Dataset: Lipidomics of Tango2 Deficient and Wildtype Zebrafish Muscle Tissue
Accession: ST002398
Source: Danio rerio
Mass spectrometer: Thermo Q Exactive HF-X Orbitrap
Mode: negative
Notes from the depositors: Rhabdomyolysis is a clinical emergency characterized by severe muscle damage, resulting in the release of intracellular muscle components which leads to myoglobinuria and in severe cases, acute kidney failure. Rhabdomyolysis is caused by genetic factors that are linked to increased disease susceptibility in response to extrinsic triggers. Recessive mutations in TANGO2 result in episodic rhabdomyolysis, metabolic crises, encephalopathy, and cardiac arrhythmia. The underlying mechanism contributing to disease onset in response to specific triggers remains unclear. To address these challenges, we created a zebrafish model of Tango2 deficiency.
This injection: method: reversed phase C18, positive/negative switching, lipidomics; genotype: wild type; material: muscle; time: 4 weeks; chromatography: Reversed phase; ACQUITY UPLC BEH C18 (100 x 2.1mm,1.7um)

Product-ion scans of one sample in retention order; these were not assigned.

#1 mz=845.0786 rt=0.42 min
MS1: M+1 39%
[60.790,19]
[67.128,8]
[81.224,8]
[116.666,10]
[130.783,9]
[215.580,100]
[845.075,25]

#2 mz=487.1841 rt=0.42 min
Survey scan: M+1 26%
[73.040,73]
[173.058,14]
[259.107,100]
[259.135,10]
[307.989,9]
[360.152,8]
[408.825,8]
[487.182,45]

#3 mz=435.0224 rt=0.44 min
[60.923,1]
[60.926,1]
[152.995,2]
[241.970,1]
[306.998,1]
[327.007,2]
[347.012,3]
[367.020,1]
[415.018,3]
[435.023,100]

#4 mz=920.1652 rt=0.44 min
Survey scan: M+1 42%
[78.955,20]
[79.870,20]
[134.981,18]
[161.139,18]
[164.125,21]
[219.062,100]
[246.773,21]
[467.949,27]
[482.077,26]
[591.731,21]

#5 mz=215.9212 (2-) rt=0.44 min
[122.893,2]
[125.872,100]
[126.880,8]
[157.863,32]
[170.871,4]

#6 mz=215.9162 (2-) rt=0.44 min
[125.872,100]
[126.881,9]
[157.863,30]
[170.871,4]

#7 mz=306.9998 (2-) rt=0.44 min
[58.723,2]
[60.638,4]
[139.120,2]
[180.941,2]
[217.273,15]
[240.989,2]
[266.988,4]
[286.992,22]
[301.698,3]
[306.999,100]

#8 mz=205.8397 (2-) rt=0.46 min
[125.872,100]
[157.863,30]
[160.842,29]
[161.849,29]
[162.982,2]
[205.840,4]

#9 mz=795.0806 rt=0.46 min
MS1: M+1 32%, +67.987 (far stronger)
[60.921,73]
[101.065,25]
[112.882,30]
[328.797,25]
[424.977,28]
[578.313,25]
[702.182,44]
[795.076,100]

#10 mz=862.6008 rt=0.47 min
[60.921,100]
[78.083,41]
[98.972,36]
[213.016,53]
[301.707,63]
[532.218,38]
[702.526,71]

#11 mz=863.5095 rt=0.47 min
[60.924,100]
[213.015,85]
[431.356,35]
[435.025,36]
[702.461,51]

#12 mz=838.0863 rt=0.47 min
[60.919,80]
[287.825,36]
[335.150,39]
[504.036,36]
[702.480,46]
[838.083,100]

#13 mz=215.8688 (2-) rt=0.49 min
[122.893,2]
[125.872,100]
[126.880,8]
[157.863,34]
[170.870,4]

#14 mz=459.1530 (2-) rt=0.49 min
[57.552,4]
[59.552,4]
[60.624,7]
[90.598,5]
[114.309,4]
[161.378,4]
[217.567,12]
[217.594,13]
[245.091,100]
[459.153,28]

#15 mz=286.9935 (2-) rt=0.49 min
[60.906,4]
[60.909,6]
[73.040,3]
[74.687,3]
[215.056,14]
[215.082,28]
[236.996,5]
[249.245,3]
[266.986,14]
[286.993,100]

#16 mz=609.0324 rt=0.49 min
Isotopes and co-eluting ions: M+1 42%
[60.905,10]
[114.945,4]
[215.057,63]
[223.163,5]
[275.044,4]
[418.382,4]
[438.713,4]
[609.032,100]

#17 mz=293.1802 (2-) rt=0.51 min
[60.565,3]
[96.959,54]
[100.621,2]
[139.636,2]
[164.835,2]
[219.277,2]
[219.302,4]
[231.828,2]
[252.989,3]
[293.180,100]

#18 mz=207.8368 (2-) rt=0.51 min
[125.872,54]
[127.869,100]
[157.863,14]
[159.860,28]
[162.839,44]
[163.846,42]
[163.986,3]
[207.838,5]
[215.230,10]

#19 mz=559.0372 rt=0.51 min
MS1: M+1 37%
[60.930,3]
[60.933,2]
[120.049,1]
[128.109,2]
[161.976,2]
[170.078,2]
[508.289,2]
[554.549,2]
[559.035,100]

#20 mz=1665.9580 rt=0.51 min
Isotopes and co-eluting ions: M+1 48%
[129.984,26]
[219.313,100]
[219.336,30]
[577.904,29]
[1348.512,31]
[1630.972,26]

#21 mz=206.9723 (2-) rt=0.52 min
[75.002,4]
[118.992,50]
[125.872,28]
[127.869,49]
[157.863,7]
[159.860,14]
[162.839,21]
[162.982,100]
[163.846,23]
[206.972,27]

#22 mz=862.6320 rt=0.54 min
[181.005,30]
[213.015,79]
[218.968,55]
[218.994,100]
[561.034,37]

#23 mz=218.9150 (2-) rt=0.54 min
[60.923,44]
[127.870,55]
[128.870,56]
[129.867,100]
[160.842,91]
[174.990,98]
[178.993,43]
[184.876,45]
[201.835,93]
[202.886,43]

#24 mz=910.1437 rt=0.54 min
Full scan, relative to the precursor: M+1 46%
[150.850,12]
[198.106,15]
[217.003,100]
[281.221,15]
[515.003,13]

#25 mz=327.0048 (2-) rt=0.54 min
[60.574,2]
[61.078,2]
[81.340,2]
[149.958,2]
[218.992,7]
[286.992,8]
[301.660,2]
[307.002,21]
[323.547,2]
[327.005,100]

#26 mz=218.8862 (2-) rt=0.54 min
[61.987,39]
[127.869,59]
[128.870,67]
[129.867,75]
[160.841,68]
[174.990,100]
[175.037,41]
[198.982,48]
[201.835,53]
[201.879,32]

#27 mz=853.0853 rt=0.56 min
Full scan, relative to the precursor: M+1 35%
[213.015,14]
[215.152,100]
[557.604,8]
[584.205,8]
[609.909,7]
[853.086,67]

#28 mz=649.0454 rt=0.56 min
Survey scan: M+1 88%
[213.015,2]
[218.862,6]
[367.016,2]
[387.023,2]
[431.124,2]
[435.024,20]
[476.797,1]
[580.050,3]
[629.037,3]
[649.046,100]

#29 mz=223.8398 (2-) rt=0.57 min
[60.576,3]
[61.987,3]
[123.901,3]
[164.835,10]
[177.837,3]
[178.834,18]
[204.884,3]
[205.830,3]
[218.846,6]
[223.840,100]

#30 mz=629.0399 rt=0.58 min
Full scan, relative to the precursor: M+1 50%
[60.925,4]
[60.989,1]
[73.097,1]
[154.957,1]
[208.246,2]
[301.709,3]
[492.521,2]
[609.035,3]
[629.039,100]

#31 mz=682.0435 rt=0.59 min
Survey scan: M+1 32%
[143.010,24]
[213.014,42]
[218.915,17]
[229.010,7]
[239.013,7]
[321.804,4]
[383.026,6]
[453.034,100]
[650.055,11]
[682.043,52]

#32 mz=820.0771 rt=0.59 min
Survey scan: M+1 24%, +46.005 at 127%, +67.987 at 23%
[219.076,39]
[219.102,22]
[372.697,14]
[398.725,14]
[641.686,16]
[820.074,100]

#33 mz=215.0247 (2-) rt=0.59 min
[122.893,8]
[125.872,100]
[126.880,7]
[157.863,32]
[166.992,3]
[170.870,5]
[186.898,8]
[194.988,4]
[195.007,2]
[219.066,2]

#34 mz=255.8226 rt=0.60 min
[219.846,100]

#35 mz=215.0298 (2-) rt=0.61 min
[122.894,7]
[125.872,100]
[126.880,9]
[157.863,29]
[170.870,4]
[186.897,6]
[194.988,5]

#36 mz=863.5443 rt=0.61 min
[116.007,37]
[213.015,100]
[284.210,38]
[365.380,41]
[464.099,38]

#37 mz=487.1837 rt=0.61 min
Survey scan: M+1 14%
[60.923,17]
[60.926,8]
[73.040,64]
[108.956,7]
[145.162,7]
[173.057,8]
[217.987,7]
[259.107,100]
[301.705,17]
[487.181,51]

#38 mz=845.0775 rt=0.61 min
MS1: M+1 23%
[60.919,96]
[60.922,59]
[69.932,42]
[101.963,49]
[359.688,46]
[600.213,49]
[701.627,80]
[772.638,46]
[796.300,45]
[845.076,100]

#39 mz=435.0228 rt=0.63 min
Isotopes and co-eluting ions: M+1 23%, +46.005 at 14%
[60.922,1]
[152.995,1]
[301.704,1]
[327.005,2]
[347.010,2]
[349.104,1]
[367.018,1]
[395.007,1]
[415.021,3]
[435.023,100]

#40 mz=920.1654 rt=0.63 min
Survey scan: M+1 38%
[219.060,100]
[379.798,22]
[441.451,22]
[619.451,21]
[712.001,21]
[738.271,26]

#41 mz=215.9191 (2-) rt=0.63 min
[122.893,2]
[125.872,100]
[126.881,7]
[157.863,31]
[170.871,4]

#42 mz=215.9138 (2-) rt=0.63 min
[122.893,3]
[125.872,100]
[126.880,8]
[157.863,29]
[170.871,4]

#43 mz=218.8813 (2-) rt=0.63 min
[127.869,69]
[128.870,64]
[129.867,100]
[160.842,80]
[161.857,35]
[174.990,98]
[175.037,38]
[198.982,44]
[199.000,32]
[201.835,67]

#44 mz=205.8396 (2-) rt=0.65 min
[125.872,100]
[157.863,30]
[160.842,29]
[161.849,27]
[162.982,3]
[205.840,3]

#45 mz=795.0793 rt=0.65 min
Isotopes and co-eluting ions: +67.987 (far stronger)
[60.919,33]
[60.922,51]
[68.065,24]
[86.012,20]
[86.879,21]
[118.982,23]
[628.418,27]
[795.077,100]

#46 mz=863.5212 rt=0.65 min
[60.917,33]
[60.921,83]
[118.116,29]
[134.893,27]
[213.015,100]
[435.025,35]
[638.212,33]
[702.446,43]
[717.708,31]
[754.530,34]

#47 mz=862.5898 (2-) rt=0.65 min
[60.924,100]
[95.042,37]
[145.079,36]
[181.050,40]
[186.795,38]
[213.014,49]
[242.377,39]
[301.660,85]
[660.959,36]
[702.368,87]

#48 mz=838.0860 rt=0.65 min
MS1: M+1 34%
[60.921,74]
[122.002,35]
[148.077,34]
[186.017,35]
[244.192,35]
[489.458,38]
[702.352,62]
[838.081,100]

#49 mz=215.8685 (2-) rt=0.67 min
[125.872,100]
[126.881,8]
[157.863,32]
[170.870,4]

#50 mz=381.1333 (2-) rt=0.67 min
[54.061,5]
[60.606,10]
[96.960,9]
[154.054,7]
[208.076,12]
[218.001,10]
[218.027,19]
[240.066,6]
[340.984,9]
[381.134,100]

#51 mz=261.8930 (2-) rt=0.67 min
[210.893,11]
[218.648,13]
[219.845,100]
[223.839,49]
[224.909,10]
[228.902,18]
[242.918,17]
[246.869,42]
[261.893,52]
[279.858,11]

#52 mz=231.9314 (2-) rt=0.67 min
[99.925,46]
[115.920,25]
[116.928,22]
[127.869,100]
[134.046,22]
[159.860,24]
[175.942,42]
[181.897,43]
[187.941,22]
[215.940,44]

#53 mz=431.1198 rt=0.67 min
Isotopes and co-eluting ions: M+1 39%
[152.995,11]
[173.058,41]
[199.038,69]
[215.939,72]
[231.009,9]
[231.075,100]
[370.993,7]
[390.992,11]
[411.006,35]
[431.117,14]

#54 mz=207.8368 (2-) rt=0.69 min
[125.872,53]
[127.869,100]
[157.863,15]
[159.860,28]
[162.839,44]
[162.982,2]
[163.847,41]
[163.986,3]
[207.837,6]

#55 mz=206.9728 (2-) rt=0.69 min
[75.002,6]
[118.992,49]
[125.873,27]
[127.870,48]
[157.863,7]
[159.860,13]
[162.839,19]
[162.982,100]
[163.846,22]
[206.972,28]

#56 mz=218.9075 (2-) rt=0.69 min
[60.764,36]
[127.869,53]
[128.870,44]
[129.867,100]
[160.842,80]
[174.990,91]
[198.982,41]
[201.835,59]
[215.734,73]
[215.761,56]

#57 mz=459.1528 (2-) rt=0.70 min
[60.134,5]
[60.630,9]
[81.609,5]
[162.839,5]
[217.476,30]
[240.330,5]
[245.091,100]
[264.478,6]
[277.152,5]
[459.154,25]

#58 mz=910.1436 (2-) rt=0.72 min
[76.318,6]
[104.114,8]
[115.575,7]
[171.699,7]
[180.512,8]
[215.053,18]
[215.078,100]
[824.764,8]

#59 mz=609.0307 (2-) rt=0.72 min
[60.623,6]
[60.626,10]
[66.021,5]
[68.523,4]
[72.420,5]
[151.863,5]
[206.623,5]
[207.488,5]
[217.579,33]
[609.032,100]

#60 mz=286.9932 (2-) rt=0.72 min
[60.635,5]
[73.039,3]
[216.992,3]
[217.340,11]
[217.366,6]
[236.996,7]
[247.000,3]
[266.986,18]
[286.993,100]
[305.002,3]

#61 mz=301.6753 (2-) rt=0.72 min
[60.857,15]
[88.914,7]
[104.466,8]
[215.229,100]
[221.843,21]
[223.839,9]
[248.866,10]
[262.883,14]
[263.891,43]
[265.888,22]

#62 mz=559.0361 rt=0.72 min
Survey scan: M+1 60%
[91.910,2]
[101.904,2]
[215.219,29]
[301.705,3]
[519.024,2]
[539.023,4]
[559.036,100]

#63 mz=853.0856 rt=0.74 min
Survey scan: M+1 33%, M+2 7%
[60.922,16]
[60.925,17]
[61.891,9]
[213.015,14]
[295.937,9]
[426.258,9]
[470.918,12]
[701.265,16]
[853.083,100]

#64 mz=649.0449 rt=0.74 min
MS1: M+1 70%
[213.015,2]
[215.149,21]
[347.013,2]
[367.019,2]
[435.022,23]
[452.984,1]
[521.024,2]
[580.050,3]
[629.041,3]
[649.046,100]

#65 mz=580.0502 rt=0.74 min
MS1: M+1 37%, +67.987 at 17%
[60.924,1]
[215.097,1]
[215.128,4]
[215.164,4]
[301.709,2]
[367.036,11]
[491.042,1]
[559.035,2]
[560.044,2]
[580.050,100]

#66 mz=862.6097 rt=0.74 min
[213.014,47]
[216.990,100]
[217.017,65]
[218.884,21]
[350.960,20]
[486.284,22]
[561.944,20]

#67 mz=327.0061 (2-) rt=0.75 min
[60.655,4]
[84.765,2]
[148.961,2]
[216.981,12]
[250.916,2]
[286.994,6]
[307.000,25]
[327.006,100]

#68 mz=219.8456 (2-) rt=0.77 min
[129.867,3]
[160.842,3]
[161.856,1]
[184.876,1]
[201.835,1]
[201.880,1]
[202.887,2]
[219.846,100]

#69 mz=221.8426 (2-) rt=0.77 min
[162.839,4]
[176.837,2]
[184.877,1]
[186.873,1]
[202.887,1]
[203.832,3]
[203.876,1]
[204.882,1]
[219.844,1]
[221.843,100]

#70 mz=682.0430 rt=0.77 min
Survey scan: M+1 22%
[60.927,14]
[143.011,26]
[213.014,38]
[215.010,25]
[215.037,41]
[239.012,8]
[257.234,5]
[453.034,100]
[650.052,11]
[682.042,50]

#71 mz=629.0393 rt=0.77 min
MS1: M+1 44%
[60.925,4]
[80.054,2]
[301.710,2]
[341.719,1]
[417.037,1]
[501.016,2]
[609.035,2]
[629.039,100]

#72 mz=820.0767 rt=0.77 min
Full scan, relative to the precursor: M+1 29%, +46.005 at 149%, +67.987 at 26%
[60.919,28]
[60.922,28]
[127.096,14]
[213.945,14]
[702.745,27]
[820.081,100]

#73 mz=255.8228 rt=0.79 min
[219.845,100]

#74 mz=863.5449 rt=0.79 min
[60.923,89]
[77.108,45]
[88.025,49]
[213.015,100]
[315.075,56]
[701.696,80]

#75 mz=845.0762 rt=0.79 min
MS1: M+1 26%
[60.789,25]
[69.077,10]
[88.877,11]
[95.635,11]
[170.274,13]
[215.563,100]
[215.589,42]
[845.073,20]

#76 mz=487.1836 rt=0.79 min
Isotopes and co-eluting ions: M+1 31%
[73.040,75]
[173.058,13]
[206.820,9]
[259.107,100]
[487.183,72]

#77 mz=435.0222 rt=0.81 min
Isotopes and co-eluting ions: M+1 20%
[60.923,1]
[60.926,1]
[152.995,1]
[301.707,2]
[306.999,1]
[327.007,2]
[347.012,2]
[395.009,1]
[415.018,2]
[435.023,100]

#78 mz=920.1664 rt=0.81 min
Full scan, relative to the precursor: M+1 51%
[65.988,30]
[219.046,58]
[219.071,100]
[220.018,35]
[253.869,32]
[301.703,38]
[452.405,33]
[458.471,36]
[624.393,38]
[920.156,46]

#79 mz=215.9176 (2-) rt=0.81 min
[122.893,3]
[125.872,100]
[126.880,7]
[157.863,28]
[170.871,3]

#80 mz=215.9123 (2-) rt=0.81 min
[122.894,2]
[125.872,100]
[126.880,7]
[157.863,29]
[170.871,4]

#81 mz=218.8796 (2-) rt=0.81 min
[61.987,31]
[127.870,48]
[128.870,54]
[129.866,100]
[160.841,58]
[174.989,91]
[184.876,30]
[198.982,36]
[201.834,68]
[201.879,30]

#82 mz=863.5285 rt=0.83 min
[60.922,69]
[60.925,88]
[213.015,100]
[286.873,42]
[306.265,46]
[319.720,40]
[320.802,49]
[367.015,44]
[701.711,70]
[749.658,43]

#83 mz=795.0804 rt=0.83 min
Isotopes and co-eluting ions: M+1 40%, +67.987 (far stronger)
[60.923,65]
[146.012,29]
[213.015,36]
[214.788,28]
[301.711,32]
[311.675,27]
[701.855,62]
[795.076,100]

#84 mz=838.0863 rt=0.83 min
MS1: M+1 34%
[73.938,22]
[334.788,26]
[353.814,28]
[372.403,24]
[381.335,24]
[783.926,29]
[838.084,100]

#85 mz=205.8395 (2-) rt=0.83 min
[125.872,100]
[157.863,28]
[160.842,26]
[161.850,27]
[162.983,3]
[205.840,4]

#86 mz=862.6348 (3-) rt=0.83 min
[265.077,51]
[301.711,99]
[435.019,68]
[510.279,54]
[702.378,100]
[778.013,55]
[1365.042,56]

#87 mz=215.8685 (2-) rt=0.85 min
[125.872,100]
[126.880,9]
[157.863,30]
[170.871,4]

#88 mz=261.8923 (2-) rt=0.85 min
[60.924,8]
[210.892,8]
[219.845,100]
[223.839,50]
[224.910,9]
[228.903,26]
[242.919,23]
[246.869,41]
[261.893,57]
[279.857,19]

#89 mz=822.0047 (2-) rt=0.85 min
[76.282,20]
[80.798,21]
[90.883,21]
[123.362,22]
[219.009,100]
[254.261,20]
[301.701,22]
[317.977,21]
[437.925,20]
[778.213,23]

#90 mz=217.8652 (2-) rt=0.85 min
[127.869,100]
[128.877,8]
[159.860,31]
[172.867,4]
[181.897,6]

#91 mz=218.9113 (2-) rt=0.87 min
[60.629,40]
[127.869,58]
[129.866,70]
[160.841,67]
[174.989,100]
[175.038,45]
[198.982,48]
[201.835,42]
[201.880,38]
[202.887,49]

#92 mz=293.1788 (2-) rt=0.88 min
[94.702,2]
[96.959,46]
[162.839,2]
[164.836,2]
[218.960,2]
[218.986,6]
[244.985,2]
[252.989,3]
[272.997,2]
[293.180,100]

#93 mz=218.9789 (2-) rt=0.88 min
[127.869,41]
[128.870,45]
[129.867,96]
[160.841,100]
[170.987,33]
[174.989,80]
[184.876,40]
[198.982,46]
[199.000,38]
[201.836,87]

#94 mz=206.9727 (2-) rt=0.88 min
[75.002,6]
[118.992,51]
[125.873,35]
[127.870,58]
[157.863,8]
[159.860,15]
[162.839,25]
[162.982,100]
[163.847,25]
[206.972,27]

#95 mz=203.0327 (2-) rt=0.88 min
[123.877,8]
[143.864,4]
[158.846,2]
[159.042,100]
[159.854,2]
[160.046,2]
[166.833,5]
[203.032,34]
[219.410,3]
[221.842,6]

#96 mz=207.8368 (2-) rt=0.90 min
[125.872,52]
[127.870,100]
[157.863,15]
[159.860,30]
[162.839,42]
[162.983,2]
[163.846,40]
[163.986,3]
[207.838,5]

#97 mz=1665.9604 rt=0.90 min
[191.207,26]
[220.353,28]
[301.714,100]
[579.355,34]
[712.274,49]
[1618.035,33]

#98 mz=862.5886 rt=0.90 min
[202.102,19]
[213.015,27]
[215.759,100]
[613.695,21]
[651.255,18]

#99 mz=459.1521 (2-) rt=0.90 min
[91.086,4]
[97.505,4]
[101.464,4]
[112.667,3]
[200.989,4]
[217.273,26]
[245.091,100]
[248.645,3]
[418.977,4]
[459.152,45]

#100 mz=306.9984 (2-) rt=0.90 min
[60.639,6]
[96.959,6]
[164.143,3]
[217.246,7]
[217.273,14]
[236.996,4]
[240.990,4]
[266.987,5]
[286.992,27]
[306.999,100]
